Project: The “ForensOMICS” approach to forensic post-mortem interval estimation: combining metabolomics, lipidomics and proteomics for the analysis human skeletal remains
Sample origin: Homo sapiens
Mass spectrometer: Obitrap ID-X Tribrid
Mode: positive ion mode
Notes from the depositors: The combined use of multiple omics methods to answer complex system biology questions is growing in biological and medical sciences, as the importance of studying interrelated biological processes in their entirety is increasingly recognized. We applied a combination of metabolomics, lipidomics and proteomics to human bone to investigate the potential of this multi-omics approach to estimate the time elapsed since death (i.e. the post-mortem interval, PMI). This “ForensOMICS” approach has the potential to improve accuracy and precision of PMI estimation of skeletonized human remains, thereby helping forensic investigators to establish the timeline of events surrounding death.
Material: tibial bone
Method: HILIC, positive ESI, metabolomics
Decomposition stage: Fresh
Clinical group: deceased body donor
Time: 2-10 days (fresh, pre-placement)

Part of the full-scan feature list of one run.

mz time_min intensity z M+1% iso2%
124.9222 8.10 1.3e5 - - -
313.8514 8.10 1.2e5 - - -
878.5734 8.10 1.2e5 1 17 97
745.7639 8.10 9.0e4 - - -
131.0487 8.10 8.8e4 - - -
724.4342 8.10 8.0e4 - - -
713.9702 8.10 7.6e4 - - -
694.6778 8.10 7.2e4 - - -
802.0210 8.10 5.9e4 - - -
397.8130 8.10 5.9e4 - - -
173.4608 8.11 1.5e5 - - -
577.8415 8.11 1.5e5 1 27 45
796.6109 8.11 1.3e5 - - -
962.5345 8.11 8.3e4 - - -
702.4214 8.11 8.0e4 2 81 -
629.3123 8.11 7.3e4 1 39 -
374.8082 8.11 7.1e4 - - -
768.4603 8.11 6.7e4 - - -
661.8028 8.12 1.9e5 1 17 47
208.0130 8.12 1.6e5 - - -
422.1428 8.12 1.0e5 - - -
493.8809 8.12 1.0e5 - - -
647.9309 8.12 8.6e4 1 56 -
636.3824 8.12 7.2e4 2 82 -
546.7263 8.12 6.6e4 - - -
614.3695 8.12 6.2e4 2 62 -
460.7672 8.13 2.0e5 - - -
710.6516 8.13 1.8e5 - - -
178.0856 8.13 1.7e5 - - -
146.1049 8.13 1.4e5 - - -
712.6502 8.13 1.4e5 - - -
325.9583 8.13 1.1e5 - - -
131.1174 8.13 1.1e5 - - -
964.5327 8.13 1.0e5 - - -
393.9461 8.13 9.9e4 - - -
626.4196 8.13 9.9e4 - - -
103.0538 8.13 9.8e4 - - -
149.0592 8.13 9.4e4 - - -
746.4477 8.13 8.7e4 2 77 -
233.0778 8.13 7.4e4 - - -
384.1873 8.13 7.3e4 - - -
581.8916 8.13 7.2e4 - - -
790.9747 8.13 7.2e4 - - -
528.7540 8.13 6.9e4 - - -
114.0909 8.13 6.7e4 - - -
118.0647 8.13 6.2e4 - - -
829.7242 8.13 5.9e4 - - -
526.7558 8.14 1.4e5 - - -
778.6387 8.15 6.5e4 - - -
371.2282 8.15 6.2e4 - - -
281.0080 8.16 3.0e5 1 14 16
121.0836 8.16 2.2e5 - - -
274.8724 8.16 2.1e5 - - -
453.2088 8.16 2.1e5 1 17 -
409.1829 8.16 1.8e5 - - -
497.2347 8.16 1.7e5 1 24 -
226.0233 8.16 1.1e5 - - -
321.1301 8.16 1.1e5 - - -
585.2868 8.16 9.8e4 - - -
442.7951 8.16 9.6e4 - - -
669.9442 8.16 8.2e4 2 70 -
673.3381 8.16 7.8e4 - - -
680.4086 8.16 7.7e4 2 83 -
610.7165 8.16 7.6e4 - - -
358.8339 8.16 7.3e4 - - -
277.1039 8.16 7.1e4 - - -
658.3958 8.16 6.8e4 2 94 -
790.4738 8.16 6.8e4 - - -
648.4328 8.16 6.5e4 - - -
691.9571 8.16 5.9e4 2 102 -
365.1568 8.17 1.5e5 - - -
541.2606 8.17 1.5e5 1 31 -
268.1049 8.17 1.3e5 - - -
827.3544 8.17 8.5e4 1 55 -
625.9180 8.17 5.9e4 - - -
519.1949 8.18 8.9e4 1 31 -
190.9113 8.18 7.0e4 - - -
280.1049 8.19 3.9e5 1 10 11
394.1845 8.19 6.8e4 - - -
307.1156 8.19 6.0e4 - - -
297.1313 8.22 1.1e5 - - -
184.9849 8.22 9.3e4 - - -
368.1691 8.22 9.1e4 1 20 -
173.4593 8.22 8.9e4 - - -
494.8103 8.22 6.7e4 - - -
455.2240 8.22 6.1e4 - - -
264.8436 8.22 5.9e4 - - -
172.1438 8.23 2.5e5 - - -
173.4627 8.23 7.5e4 - - -
327.1765 8.23 7.1e4 - - -
186.1118 8.24 3.8e5 1 10 -
410.2027 8.24 1.8e5 1 22 -
414.1977 8.24 1.1e5 - - -
452.1532 8.24 1.1e5 - - -
448.1584 8.24 1.1e5 - - -
552.3504 8.24 7.7e4 - - -
327.1055 8.24 6.7e4 - - -
757.9965 8.24 6.4e4 - - -
481.2395 8.27 1.9e5 1 23 -
146.0919 8.27 1.2e5 - - -
172.0962 8.27 1.1e5 - - -
230.1602 8.27 1.1e5 - - -
209.0914 8.27 9.9e4 - - -
436.1799 8.27 6.2e4 - - -
286.1752 8.30 3.8e5 1 12 -
313.1973 8.30 1.8e5 1 16 -
228.1699 8.30 1.1e5 - - -
192.0649 8.30 7.2e4 - - -
169.0966 8.30 7.1e4 - - -
548.3919 8.30 6.3e4 - - -
208.1050 8.30 6.1e4 - - -
237.1226 8.30 5.8e4 - - -
372.2349 8.30 5.8e4 - - -
131.1174 8.31 2.7e5 - - -
114.0909 8.31 1.5e5 - - -
329.1445 8.31 1.1e5 - - -
254.1127 8.31 6.1e4 - - -
126.0545 8.32 2.6e5 - - -
141.0765 8.32 8.3e4 - - -
554.0576 8.32 6.1e4 - - -
301.1973 8.34 1.8e5 - - -
106.0858 8.34 1.2e5 - - -
659.4797 8.35 3.3e5 2 80 -
615.4533 8.35 3.3e5 - - -
637.4666 8.35 3.0e5 - - -
593.4405 8.35 2.9e5 2 67 -
703.5056 8.35 2.8e5 - - -
747.5320 8.35 2.6e5 2 85 -
725.5190 8.35 2.5e5 1 40 -
242.1603 8.35 2.5e5 - - -
549.4145 8.35 2.2e5 2 68 -
216.1335 8.35 2.0e5 - - -
770.0463 8.35 2.0e5 2 48 -
520.3313 8.35 2.0e5 - - -
689.4902 8.35 1.8e5 - - -
557.4117 8.35 1.6e5 - - -
571.9290 8.35 1.4e5 - - -
535.3988 8.35 1.3e5 - - -
652.4098 8.35 1.2e5 - - -
238.1154 8.35 1.2e5 - - -
755.5291 8.35 1.2e5 2 82 -
733.5163 8.35 1.2e5 2 91 -
513.3856 8.35 1.2e5 - - -
345.2125 8.35 1.0e5 - - -
835.5843 8.35 9.9e4 1 63 -
948.7172 8.35 9.1e4 - - -
860.6640 8.35 8.6e4 1 46 -
695.3451 8.35 8.5e4 - - -
448.1794 8.35 8.1e4 - - -
423.2232 8.35 7.7e4 - - -
499.2614 8.35 7.5e4 - - -
687.4303 8.35 7.4e4 2 98 -
858.0991 8.35 7.3e4 - - -
462.2338 8.35 7.3e4 - - -
552.6846 8.35 7.2e4 - - -
775.4824 8.35 6.9e4 2 68 -
371.2277 8.35 6.4e4 - - -
819.5089 8.35 6.3e4 - - -
627.3078 8.35 5.9e4 - - -
254.1602 8.36 4.0e5 1 12 -
681.4924 8.36 2.9e5 1 40 -
432.2794 8.36 2.5e5 1 23 -
476.3054 8.36 2.3e5 - - -
601.4378 8.36 1.9e5 2 83 -
579.4248 8.36 1.4e5 2 65 -
813.5705 8.36 1.4e5 2 90 -
426.1976 8.36 1.3e5 - - -
766.4074 8.36 1.2e5 2 79 -
484.2391 8.36 1.1e5 - - -
342.2125 8.36 9.4e4 - - -
665.4176 8.36 9.0e4 2 91 -
750.3758 8.36 8.9e4 - - -
643.4046 8.36 8.8e4 2 74 -
800.0568 8.36 8.1e4 - - -
753.4693 8.36 8.0e4 - - -
577.7424 8.36 8.0e4 - - -
176.0651 8.36 7.9e4 - - -
792.5615 8.36 7.6e4 - - -
696.4355 8.36 7.5e4 - - -
406.2190 8.36 7.4e4 - - -
777.5419 8.36 7.3e4 - - -
368.2288 8.36 7.2e4 - - -
535.2494 8.36 7.1e4 - - -
530.2920 8.36 6.7e4 - - -
831.4012 8.36 6.3e4 - - -
599.3785 8.36 6.3e4 2 82 -
457.2874 8.36 5.9e4 - - -
817.6414 8.36 5.9e4 - - -
301.1862 8.38 6.8e4 - - -
704.0075 8.39 2.7e5 - - -
388.2537 8.39 2.4e5 - - -
791.5577 8.39 2.3e5 - - -
564.3572 8.39 2.0e5 - - -
623.4507 8.39 1.9e5 - - -
527.4012 8.39 1.7e5 - - -
344.2272 8.39 1.7e5 - - -
371.2397 8.39 1.7e5 - - -
711.5030 8.39 1.7e5 - - -
645.4639 8.39 1.7e5 - - -
667.9791 8.39 1.6e5 - - -
